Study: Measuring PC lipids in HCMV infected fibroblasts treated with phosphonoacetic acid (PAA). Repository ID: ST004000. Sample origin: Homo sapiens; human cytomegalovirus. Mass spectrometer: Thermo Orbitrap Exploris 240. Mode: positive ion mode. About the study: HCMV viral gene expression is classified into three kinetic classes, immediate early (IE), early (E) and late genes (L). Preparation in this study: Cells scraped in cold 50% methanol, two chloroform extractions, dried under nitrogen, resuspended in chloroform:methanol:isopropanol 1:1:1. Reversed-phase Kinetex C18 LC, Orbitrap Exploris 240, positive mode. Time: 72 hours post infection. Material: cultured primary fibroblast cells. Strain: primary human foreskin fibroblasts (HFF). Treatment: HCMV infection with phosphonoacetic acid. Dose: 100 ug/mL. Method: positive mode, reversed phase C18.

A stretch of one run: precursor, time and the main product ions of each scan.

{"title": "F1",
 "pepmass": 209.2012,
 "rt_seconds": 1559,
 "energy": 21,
 "m_z": [107.9388, 149.0233, 191.1794, 202.0774, 203.0847, 209.2011],
 "intensity": [2, 2, 2, 11, 2, 100]}

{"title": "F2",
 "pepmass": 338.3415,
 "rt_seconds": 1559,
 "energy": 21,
 "m_z": [78.9912, 202.0778, 304.7720, 338.3408],
 "intensity": [15, 89, 17, 100]}

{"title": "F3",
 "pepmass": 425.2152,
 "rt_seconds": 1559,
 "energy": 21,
 "m_z": [120.1092, 147.8932, 158.9640, 202.0780, 363.9985, 425.2154],
 "intensity": [17, 17, 63, 100, 17, 77]}

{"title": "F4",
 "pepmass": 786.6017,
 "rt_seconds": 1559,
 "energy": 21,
 "m_z": [116.1111, 116.1177, 202.0777, 203.0853, 260.2465, 260.7364, 702.9247, 703.0030],
 "intensity": [16, 16, 100, 23, 16, 17, 17, 20]}

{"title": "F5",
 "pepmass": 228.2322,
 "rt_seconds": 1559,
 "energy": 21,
 "m_z": [101.1207, 123.9048, 129.1168, 133.9735, 228.2320],
 "intensity": [6, 6, 5, 6, 100]}

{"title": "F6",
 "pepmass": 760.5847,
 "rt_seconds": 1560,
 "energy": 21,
 "m_z": [221.0846, 281.0517, 282.0518, 299.0624, 301.0597, 355.0704, 359.0288, 361.0253, 431.0854, 505.1057],
 "intensity": [46, 72, 47, 100, 55, 43, 44, 57, 56, 51]}

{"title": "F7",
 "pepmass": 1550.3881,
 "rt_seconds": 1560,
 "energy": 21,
 "m_z": [153.8398, 154.0978, 307.2355, 309.0324, 348.8395, 562.4038, 850.1404, 1079.5348, 1100.9006, 1290.6498],
 "intensity": [96, 83, 100, 85, 90, 94, 86, 88, 83, 86]}

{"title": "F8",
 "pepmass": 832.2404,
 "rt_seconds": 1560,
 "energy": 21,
 "m_z": [149.0450, 221.0844, 281.0518, 299.0617, 341.0177, 355.0698, 359.0289, 415.0378, 429.0892, 832.2390],
 "intensity": [7, 7, 17, 21, 8, 57, 9, 7, 6, 100]}

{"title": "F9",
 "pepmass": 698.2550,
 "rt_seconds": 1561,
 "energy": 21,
 "m_z": [101.9258, 221.0845, 239.0950, 281.0510, 295.1032, 299.0620, 369.1226, 430.2206, 602.6721, 698.2529],
 "intensity": [21, 58, 34, 21, 62, 32, 44, 21, 22, 100]}

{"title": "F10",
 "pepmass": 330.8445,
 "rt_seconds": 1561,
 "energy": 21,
 "m_z": [58.9698, 59.0181, 122.1518, 195.7676, 203.0852, 231.2331, 316.8457],
 "intensity": [10, 10, 12, 12, 100, 11, 12]}

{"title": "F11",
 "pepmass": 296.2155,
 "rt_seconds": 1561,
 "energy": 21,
 "m_z": [66.9389, 90.9767, 125.1075, 186.9829, 198.8212, 207.1855, 215.0275, 222.2785, 296.2157],
 "intensity": [5, 17, 15, 5, 5, 41, 5, 5, 100]}

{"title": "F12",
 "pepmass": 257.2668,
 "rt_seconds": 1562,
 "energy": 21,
 "m_z": [163.1874, 184.9219, 209.1053, 214.9388, 257.2669],
 "intensity": [6, 7, 7, 6, 100]}

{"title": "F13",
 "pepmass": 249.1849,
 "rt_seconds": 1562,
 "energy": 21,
 "m_z": [137.8767, 203.0850, 249.1842],
 "intensity": [13, 67, 100]}

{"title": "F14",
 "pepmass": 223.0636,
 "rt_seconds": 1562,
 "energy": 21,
 "m_z": [65.9637, 79.0910, 125.9694, 149.0239, 163.1890, 165.0534, 169.1879, 209.8167, 223.0634],
 "intensity": [14, 15, 12, 17, 14, 13, 13, 13, 100]}

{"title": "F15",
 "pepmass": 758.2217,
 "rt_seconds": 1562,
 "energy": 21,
 "m_z": [149.0449, 221.0842, 281.0520, 299.0619, 355.0718, 359.0282, 415.0382, 429.0896, 503.1076, 758.2223],
 "intensity": [8, 10, 13, 34, 16, 15, 17, 18, 13, 100]}

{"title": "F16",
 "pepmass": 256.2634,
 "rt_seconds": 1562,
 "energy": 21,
 "m_z": [50.9418, 54.0449, 63.0738, 132.9322, 173.9137, 194.0092, 256.2634],
 "intensity": [1, 1, 1, 1, 1, 9, 100]}

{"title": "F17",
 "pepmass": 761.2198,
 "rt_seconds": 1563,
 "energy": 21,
 "m_z": [135.0243, 184.0732, 188.1816, 202.0899, 225.0980, 281.0508, 416.0351, 681.7453, 761.2191],
 "intensity": [9, 43, 9, 12, 9, 9, 10, 9, 100]}

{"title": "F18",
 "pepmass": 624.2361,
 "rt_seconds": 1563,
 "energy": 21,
 "m_z": [113.9366, 221.0840, 239.0948, 240.9922, 295.1028, 365.8436, 369.1232, 443.0801, 504.3136, 624.2347],
 "intensity": [32, 37, 49, 29, 51, 36, 49, 31, 34, 100]}

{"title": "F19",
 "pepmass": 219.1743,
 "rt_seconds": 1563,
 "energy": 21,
 "m_z": [70.9163, 177.0901, 198.8293, 219.1744],
 "intensity": [5, 5, 5, 100]}

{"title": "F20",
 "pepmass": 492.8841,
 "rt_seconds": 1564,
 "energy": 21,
 "m_z": [59.9704, 91.8883, 102.1276, 146.0469, 158.9641, 276.1010, 292.8906, 322.3362],
 "intensity": [18, 19, 100, 17, 47, 19, 21, 18]}

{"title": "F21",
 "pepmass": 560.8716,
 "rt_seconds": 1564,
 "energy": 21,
 "m_z": [98.0920, 124.1316, 158.9640, 203.0859, 294.1750, 444.2708, 537.0498, 543.9857],
 "intensity": [13, 11, 19, 100, 15, 13, 13, 14]}

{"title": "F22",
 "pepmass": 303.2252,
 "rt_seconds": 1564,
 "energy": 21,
 "m_z": [102.1277, 203.0853, 274.0459, 298.2913],
 "intensity": [48, 100, 16, 20]}

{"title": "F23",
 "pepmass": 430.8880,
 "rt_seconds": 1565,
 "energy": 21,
 "m_z": [100.8508, 158.9640, 405.8195],
 "intensity": [33, 100, 32]}

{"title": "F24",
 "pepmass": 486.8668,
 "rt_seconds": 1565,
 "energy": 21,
 "m_z": [70.9220, 88.0635, 112.8796, 120.0160, 203.0859, 439.7298],
 "intensity": [14, 15, 15, 15, 100, 14]}

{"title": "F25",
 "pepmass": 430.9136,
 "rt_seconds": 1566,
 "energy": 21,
 "m_z": [54.9138, 86.0094, 98.9842, 158.9641, 304.9008, 305.1646, 307.1792, 428.3900],
 "intensity": [26, 25, 84, 100, 24, 29, 30, 27]}

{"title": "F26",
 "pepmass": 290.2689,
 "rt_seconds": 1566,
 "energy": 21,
 "m_z": [69.9109, 70.9506, 112.9378, 158.9345, 203.0855, 262.1241, 290.2683],
 "intensity": [18, 17, 17, 17, 100, 20, 60]}

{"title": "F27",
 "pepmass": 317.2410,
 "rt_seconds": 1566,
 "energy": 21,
 "m_z": [81.9733, 102.1277, 106.9247, 202.0899, 282.9390],
 "intensity": [25, 100, 24, 43, 25]}

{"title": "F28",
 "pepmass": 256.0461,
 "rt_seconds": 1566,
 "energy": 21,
 "m_z": [90.9699, 98.0554, 137.0522, 173.9538, 194.0093, 203.0851, 222.1374, 256.0461],
 "intensity": [7, 7, 7, 7, 66, 35, 7, 100]}

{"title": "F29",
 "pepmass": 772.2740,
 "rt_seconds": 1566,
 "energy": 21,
 "m_z": [82.0699, 124.0261, 202.1558, 203.0856, 221.0847, 307.0630, 409.2797, 452.5458, 470.2215, 772.2760],
 "intensity": [22, 20, 22, 100, 36, 20, 24, 20, 27, 55]}

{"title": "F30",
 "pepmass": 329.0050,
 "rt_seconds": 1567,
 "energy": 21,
 "m_z": [59.3679, 62.4236, 63.5257, 77.6050, 82.3830, 98.5505, 123.8041, 199.0754],
 "intensity": [80, 75, 66, 76, 72, 74, 100, 78]}

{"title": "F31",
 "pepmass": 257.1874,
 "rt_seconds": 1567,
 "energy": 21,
 "m_z": [77.0558, 170.0270, 228.1603, 257.1876],
 "intensity": [9, 9, 9, 100]}

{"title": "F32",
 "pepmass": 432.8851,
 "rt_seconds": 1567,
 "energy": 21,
 "m_z": [71.0089, 97.9853, 98.9842, 149.1724, 209.2593, 210.9502, 212.0084, 342.8901, 414.2272, 432.8871],
 "intensity": [59, 60, 100, 62, 60, 96, 57, 65, 72, 95]}

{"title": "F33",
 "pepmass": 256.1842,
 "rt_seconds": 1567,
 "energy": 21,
 "m_z": [72.0958, 194.0091, 203.0860, 256.1842],
 "intensity": [2, 11, 12, 100]}

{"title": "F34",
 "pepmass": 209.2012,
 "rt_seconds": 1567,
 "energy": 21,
 "m_z": [201.1065, 209.2012],
 "intensity": [2, 100]}

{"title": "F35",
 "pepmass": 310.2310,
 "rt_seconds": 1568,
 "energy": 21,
 "m_z": [73.9980, 207.1856, 260.0606, 310.2313],
 "intensity": [18, 55, 19, 100]}

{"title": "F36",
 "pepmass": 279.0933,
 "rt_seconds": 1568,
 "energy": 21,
 "m_z": [56.9354, 57.0699, 87.8714, 133.1589, 149.0233, 167.0337, 251.0692, 268.1825, 271.8956, 279.0931],
 "intensity": [11, 18, 9, 10, 100, 19, 14, 10, 11, 79]}

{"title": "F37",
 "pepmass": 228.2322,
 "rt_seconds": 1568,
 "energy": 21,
 "m_z": [63.0681, 156.0134, 193.1596, 228.2321],
 "intensity": [5, 6, 7, 100]}

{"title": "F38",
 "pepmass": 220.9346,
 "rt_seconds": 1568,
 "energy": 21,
 "m_z": [90.9768, 203.0858],
 "intensity": [55, 100]}

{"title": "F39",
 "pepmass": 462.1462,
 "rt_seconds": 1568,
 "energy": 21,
 "m_z": [57.0498, 60.0810, 229.9128, 236.2976, 325.3454, 360.7968],
 "intensity": [100, 95, 89, 93, 95, 91]}

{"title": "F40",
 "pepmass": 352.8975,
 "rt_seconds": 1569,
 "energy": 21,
 "m_z": [63.9607, 86.0525, 334.3288],
 "intensity": [89, 100, 96]}

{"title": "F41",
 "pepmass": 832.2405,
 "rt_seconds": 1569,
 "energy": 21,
 "m_z": [149.0449, 221.0846, 239.0956, 281.0517, 299.0620, 355.0698, 397.2339, 415.0363, 429.0864, 832.2401],
 "intensity": [6, 9, 6, 11, 17, 49, 5, 9, 6, 100]}

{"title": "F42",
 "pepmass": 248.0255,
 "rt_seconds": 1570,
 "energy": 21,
 "m_z": [66.0727, 91.9010, 109.0071, 119.1264, 174.9726, 202.0777, 203.0839, 248.0259],
 "intensity": [15, 14, 14, 14, 15, 95, 22, 100]}

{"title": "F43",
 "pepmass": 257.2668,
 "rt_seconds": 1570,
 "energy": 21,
 "m_z": [103.1284, 147.1508, 202.0777, 203.0850, 257.2668],
 "intensity": [6, 6, 41, 9, 100]}

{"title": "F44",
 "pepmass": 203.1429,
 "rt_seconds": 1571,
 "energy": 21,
 "m_z": [161.0959, 203.1436],
 "intensity": [18, 100]}

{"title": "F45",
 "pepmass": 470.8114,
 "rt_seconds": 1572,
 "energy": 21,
 "m_z": [103.9151, 157.8339, 162.8228, 202.0778, 224.1823],
 "intensity": [13, 14, 14, 100, 15]}

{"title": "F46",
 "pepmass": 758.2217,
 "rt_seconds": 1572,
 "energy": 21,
 "m_z": [221.0848, 239.0945, 281.0515, 299.0618, 355.0703, 359.0282, 415.0362, 429.0883, 503.1071, 758.2211],
 "intensity": [6, 7, 10, 32, 12, 20, 17, 14, 11, 100]}

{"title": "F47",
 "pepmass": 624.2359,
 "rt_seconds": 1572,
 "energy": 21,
 "m_z": [98.8967, 183.8771, 223.9449, 225.0439, 239.0950, 354.3459, 369.1222, 493.4760, 624.2361],
 "intensity": [22, 24, 22, 30, 28, 27, 30, 25, 100]}

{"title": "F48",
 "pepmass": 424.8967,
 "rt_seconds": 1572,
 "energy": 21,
 "m_z": [52.9552, 90.9768, 158.9642, 203.0850, 241.2582, 424.8956],
 "intensity": [14, 13, 41, 100, 16, 33]}

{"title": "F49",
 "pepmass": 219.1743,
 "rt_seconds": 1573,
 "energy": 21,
 "m_z": [50.9561, 64.0694, 123.9086, 219.1743],
 "intensity": [5, 5, 5, 100]}

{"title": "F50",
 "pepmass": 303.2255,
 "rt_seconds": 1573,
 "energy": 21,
 "m_z": [101.9512, 102.1279, 110.9668, 190.7892, 203.0854, 284.9002],
 "intensity": [15, 42, 15, 15, 100, 14]}

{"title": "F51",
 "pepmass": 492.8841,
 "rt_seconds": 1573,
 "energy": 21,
 "m_z": [68.9613, 102.1277, 158.9641, 161.9841, 198.9890, 246.1785, 356.9114, 420.1309, 492.8825],
 "intensity": [14, 100, 47, 15, 14, 19, 24, 16, 29]}

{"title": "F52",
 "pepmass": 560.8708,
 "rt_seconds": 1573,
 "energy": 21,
 "m_z": [77.0964, 87.9852, 158.9641, 164.9773, 203.0853, 220.7639, 393.9685, 424.8956, 560.8740],
 "intensity": [16, 16, 38, 18, 100, 15, 17, 22, 21]}

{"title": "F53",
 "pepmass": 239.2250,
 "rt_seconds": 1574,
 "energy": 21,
 "m_z": [102.1278, 108.8964, 133.0857, 135.8617],
 "intensity": [100, 26, 43, 25]}

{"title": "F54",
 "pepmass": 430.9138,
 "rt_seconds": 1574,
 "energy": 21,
 "m_z": [89.9129, 98.9842, 120.0222, 127.1103, 158.9641, 178.0170, 203.0852, 206.9052, 404.4257],
 "intensity": [15, 26, 14, 14, 62, 15, 100, 17, 17]}

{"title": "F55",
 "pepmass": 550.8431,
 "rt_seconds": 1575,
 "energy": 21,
 "m_z": [69.9880, 203.0850, 337.7428, 358.2457],
 "intensity": [19, 100, 24, 21]}

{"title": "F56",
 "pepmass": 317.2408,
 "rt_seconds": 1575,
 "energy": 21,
 "m_z": [102.1278, 166.9279, 178.8583, 203.0850, 262.2947, 299.1619],
 "intensity": [66, 18, 17, 100, 19, 21]}

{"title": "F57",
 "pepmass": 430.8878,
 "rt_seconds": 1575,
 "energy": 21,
 "m_z": [51.0282, 66.9507, 98.9842, 124.0196, 158.1786, 158.9639, 192.1978, 299.2244, 430.8882],
 "intensity": [24, 26, 45, 25, 27, 100, 26, 25, 45]}

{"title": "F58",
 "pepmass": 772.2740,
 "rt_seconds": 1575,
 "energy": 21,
 "m_z": [109.8873, 206.9588, 223.9274, 265.9943, 387.8440, 595.3926, 696.7042, 698.0276, 720.7519, 721.8509],
 "intensity": [85, 80, 81, 79, 98, 80, 93, 83, 100, 80]}

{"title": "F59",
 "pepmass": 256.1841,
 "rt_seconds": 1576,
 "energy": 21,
 "m_z": [73.0690, 194.0091, 256.1842],
 "intensity": [1, 8, 100]}

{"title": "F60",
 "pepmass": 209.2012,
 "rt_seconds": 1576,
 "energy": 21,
 "m_z": [84.9501, 127.0139, 196.8400, 204.0293, 209.2012],
 "intensity": [2, 2, 2, 1, 100]}

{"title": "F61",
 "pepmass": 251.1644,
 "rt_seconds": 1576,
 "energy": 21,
 "m_z": [59.0493, 61.9005, 76.9127, 111.8558, 153.8343, 159.0815, 160.9345, 223.0755, 251.1639],
 "intensity": [14, 11, 11, 13, 10, 12, 11, 19, 100]}

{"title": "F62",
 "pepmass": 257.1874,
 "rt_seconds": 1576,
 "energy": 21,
 "m_z": [181.0027, 203.0854, 257.1878],
 "intensity": [9, 48, 100]}

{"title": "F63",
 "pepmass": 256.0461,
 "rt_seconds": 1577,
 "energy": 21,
 "m_z": [135.1439, 163.8417, 194.0094, 203.0855, 229.1712, 256.0459],
 "intensity": [6, 5, 66, 46, 6, 100]}

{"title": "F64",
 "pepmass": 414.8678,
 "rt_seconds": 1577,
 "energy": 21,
 "m_z": [61.0397, 80.9480, 85.0352, 112.8904, 150.9289, 160.0833, 203.0852, 258.7480],
 "intensity": [17, 25, 16, 14, 17, 16, 100, 14]}

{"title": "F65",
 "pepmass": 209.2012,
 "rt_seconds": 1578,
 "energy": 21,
 "m_z": [89.2248, 103.3684, 125.2830, 129.7205, 135.8694, 181.8456, 183.2306, 191.5595],
 "intensity": [100, 85, 84, 88, 82, 81, 78, 87]}

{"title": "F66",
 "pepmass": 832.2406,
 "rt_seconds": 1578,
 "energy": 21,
 "m_z": [221.0843, 225.0425, 239.0950, 281.0506, 299.0617, 355.0696, 387.3367, 415.0360, 429.0882, 832.2392],
 "intensity": [11, 8, 8, 11, 12, 59, 5, 10, 10, 100]}

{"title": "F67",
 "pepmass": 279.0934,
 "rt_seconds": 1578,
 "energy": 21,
 "m_z": [74.9107, 74.9140, 117.0917, 123.1143, 149.0234, 167.0339, 202.1591, 203.0854, 277.2987, 279.0935],
 "intensity": [10, 8, 9, 9, 100, 15, 8, 66, 10, 64]}

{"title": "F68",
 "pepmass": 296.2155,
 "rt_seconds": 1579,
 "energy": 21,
 "m_z": [77.0655, 90.9767, 125.1073, 137.9487, 139.8629, 173.2029, 203.0853, 207.1857, 296.2156],
 "intensity": [3, 4, 25, 3, 3, 3, 25, 48, 100]}

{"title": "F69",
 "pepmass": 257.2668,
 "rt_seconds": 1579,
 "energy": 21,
 "m_z": [95.0576, 257.2668],
 "intensity": [5, 100]}

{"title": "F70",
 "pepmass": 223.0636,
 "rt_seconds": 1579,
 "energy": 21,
 "m_z": [120.9837, 149.0231, 152.1153, 195.9455, 223.0634],
 "intensity": [18, 25, 17, 15, 100]}

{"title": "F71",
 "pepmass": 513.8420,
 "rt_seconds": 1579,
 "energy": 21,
 "m_z": [97.6371, 130.2669, 154.6230, 195.9046, 202.0900, 491.5536],
 "intensity": [61, 63, 63, 70, 100, 64]}

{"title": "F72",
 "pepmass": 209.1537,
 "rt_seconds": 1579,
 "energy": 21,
 "m_z": [71.0526, 103.9856, 119.9880, 120.0514, 149.0233, 194.9564, 209.1534],
 "intensity": [14, 14, 16, 14, 19, 13, 100]}

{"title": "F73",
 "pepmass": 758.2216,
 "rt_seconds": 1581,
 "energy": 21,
 "m_z": [149.0448, 167.0554, 281.0511, 299.0619, 355.0696, 359.0291, 415.0372, 429.0884, 503.1057, 758.2217],
 "intensity": [7, 6, 8, 26, 12, 15, 10, 9, 12, 100]}

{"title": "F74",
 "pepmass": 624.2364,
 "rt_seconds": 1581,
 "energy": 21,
 "m_z": [114.1453, 221.0845, 239.0941, 270.7595, 295.1031, 383.1898, 406.6696, 429.9411, 565.3550, 624.2352],
 "intensity": [33, 40, 58, 36, 67, 30, 33, 35, 33, 100]}

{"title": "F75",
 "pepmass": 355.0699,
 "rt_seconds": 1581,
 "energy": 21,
 "m_z": [50.9281, 73.0468, 203.0850, 285.0096, 355.0699],
 "intensity": [7, 16, 44, 16, 100]}

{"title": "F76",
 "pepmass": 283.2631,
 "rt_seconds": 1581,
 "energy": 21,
 "m_z": [55.9824, 283.2635],
 "intensity": [43, 100]}

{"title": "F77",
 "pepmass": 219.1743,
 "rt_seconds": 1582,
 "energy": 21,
 "m_z": [130.0634, 196.8531, 203.7633, 219.1743],
 "intensity": [3, 3, 3, 100]}

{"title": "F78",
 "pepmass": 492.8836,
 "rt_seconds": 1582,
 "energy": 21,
 "m_z": [64.9775, 102.1277, 135.8360, 158.9640, 203.0849, 379.0720, 466.8340, 492.8840],
 "intensity": [6, 100, 6, 28, 34, 6, 6, 15]}

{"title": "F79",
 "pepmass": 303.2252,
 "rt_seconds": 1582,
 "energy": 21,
 "m_z": [57.9709, 102.1275, 202.0772, 224.0933],
 "intensity": [14, 74, 100, 13]}

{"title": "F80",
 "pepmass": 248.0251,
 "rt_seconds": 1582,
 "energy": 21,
 "m_z": [62.9904, 174.9727, 202.0775, 203.0852, 248.0252],
 "intensity": [7, 21, 61, 12, 100]}

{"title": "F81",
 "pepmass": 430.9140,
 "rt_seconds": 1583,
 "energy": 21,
 "m_z": [63.0711, 98.9844, 119.9910, 158.9644, 202.0783, 208.9537, 254.8150, 320.9218, 348.8886],
 "intensity": [16, 39, 15, 97, 100, 21, 18, 16, 15]}

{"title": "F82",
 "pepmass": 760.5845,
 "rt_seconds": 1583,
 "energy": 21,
 "m_z": [149.0455, 184.0739, 202.0787, 281.0523, 299.0628, 300.0630, 301.0605, 417.0361, 431.0870, 760.5875],
 "intensity": [15, 59, 26, 10, 23, 11, 11, 8, 11, 100]}

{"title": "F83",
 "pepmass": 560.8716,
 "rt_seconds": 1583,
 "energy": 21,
 "m_z": [158.9645, 166.8411, 202.0783, 319.2706, 323.6522, 378.3207, 401.8012, 424.8988],
 "intensity": [38, 16, 100, 15, 14, 12, 13, 14]}

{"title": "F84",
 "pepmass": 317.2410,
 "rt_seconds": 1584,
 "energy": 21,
 "m_z": [102.1276, 152.9405, 156.9272, 202.0780, 203.0854, 237.7640, 242.0515, 250.0919, 299.1633, 302.9544],
 "intensity": [64, 14, 14, 100, 16, 13, 15, 17, 24, 14]}

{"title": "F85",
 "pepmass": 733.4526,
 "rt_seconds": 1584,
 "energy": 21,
 "m_z": [89.1222, 174.1937, 184.0735, 202.0777, 203.0856, 324.9553, 339.9919, 409.8688],
 "intensity": [14, 15, 49, 100, 20, 14, 17, 15]}

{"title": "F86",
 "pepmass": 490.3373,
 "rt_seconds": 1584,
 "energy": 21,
 "m_z": [78.0719, 86.0291, 170.1944, 202.0777, 203.0845, 221.9373, 250.7339, 294.2949, 342.3763, 484.1458],
 "intensity": [14, 13, 18, 100, 18, 15, 13, 16, 14, 15]}

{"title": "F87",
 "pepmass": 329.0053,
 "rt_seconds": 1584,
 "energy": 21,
 "m_z": [56.6133, 143.3981, 179.6078, 202.0780, 203.0831, 247.4234],
 "intensity": [14, 18, 15, 100, 17, 16]}

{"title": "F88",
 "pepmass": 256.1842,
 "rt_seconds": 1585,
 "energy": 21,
 "m_z": [194.0093, 256.1841],
 "intensity": [11, 100]}

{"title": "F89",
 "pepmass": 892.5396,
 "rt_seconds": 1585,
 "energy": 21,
 "m_z": [105.0697, 150.8244, 324.9702, 640.1227, 761.5444, 892.5416],
 "intensity": [29, 18, 22, 21, 25, 100]}

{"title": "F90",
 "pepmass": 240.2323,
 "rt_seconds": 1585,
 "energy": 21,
 "m_z": [56.9591, 65.9441, 200.9359, 240.2320],
 "intensity": [10, 12, 11, 100]}

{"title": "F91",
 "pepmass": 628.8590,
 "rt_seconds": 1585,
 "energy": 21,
 "m_z": [120.0003, 122.0350, 149.1896, 229.2776, 314.0976, 423.0639, 492.8868, 596.0229, 603.8228, 618.1044],
 "intensity": [88, 83, 70, 71, 77, 79, 91, 71, 100, 100]}

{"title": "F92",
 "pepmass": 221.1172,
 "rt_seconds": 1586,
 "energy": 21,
 "m_z": [59.9143, 90.9767, 113.8519, 165.0542, 193.1218, 200.0633, 221.1172],
 "intensity": [3, 9, 3, 6, 4, 3, 100]}

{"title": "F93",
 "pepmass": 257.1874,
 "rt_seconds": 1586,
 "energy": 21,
 "m_z": [87.9888, 142.1366, 195.0132, 212.9008, 257.1875],
 "intensity": [4, 3, 4, 4, 100]}

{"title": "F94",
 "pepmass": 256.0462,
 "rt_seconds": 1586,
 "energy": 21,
 "m_z": [194.0092, 256.0460],
 "intensity": [63, 100]}

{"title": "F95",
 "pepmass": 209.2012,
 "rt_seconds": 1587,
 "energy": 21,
 "m_z": [46.9805, 92.0414, 135.0806, 149.0233, 169.9040, 209.2011],
 "intensity": [1, 1, 1, 2, 1, 100]}

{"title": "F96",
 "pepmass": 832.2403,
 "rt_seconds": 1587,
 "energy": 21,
 "m_z": [149.0453, 221.0847, 239.0957, 271.2386, 299.0622, 355.0698, 415.0362, 429.0891, 735.8557, 832.2398],
 "intensity": [12, 16, 9, 7, 20, 62, 11, 14, 7, 100]}

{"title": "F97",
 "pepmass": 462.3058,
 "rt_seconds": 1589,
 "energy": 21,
 "m_z": [54.0448, 56.0191, 60.0808, 70.9500, 82.0581, 157.9360, 256.2354, 315.1085],
 "intensity": [17, 16, 100, 15, 16, 18, 17, 18]}

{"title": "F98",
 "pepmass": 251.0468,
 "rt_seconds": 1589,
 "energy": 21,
 "m_z": [98.9842, 121.1001, 141.9605, 174.9918, 203.0852, 251.0467],
 "intensity": [20, 7, 6, 10, 27, 100]}

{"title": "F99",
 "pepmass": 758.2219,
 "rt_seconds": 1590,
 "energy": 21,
 "m_z": [149.0450, 239.0949, 281.0504, 299.0618, 355.0705, 359.0291, 415.0376, 429.0887, 503.1072, 758.2215],
 "intensity": [8, 6, 16, 24, 10, 9, 14, 11, 11, 100]}

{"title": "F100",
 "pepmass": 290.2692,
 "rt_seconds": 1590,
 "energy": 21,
 "m_z": [52.9201, 53.0577, 96.9136, 243.1453, 282.7960, 290.2690],
 "intensity": [6, 6, 5, 6, 6, 100]}
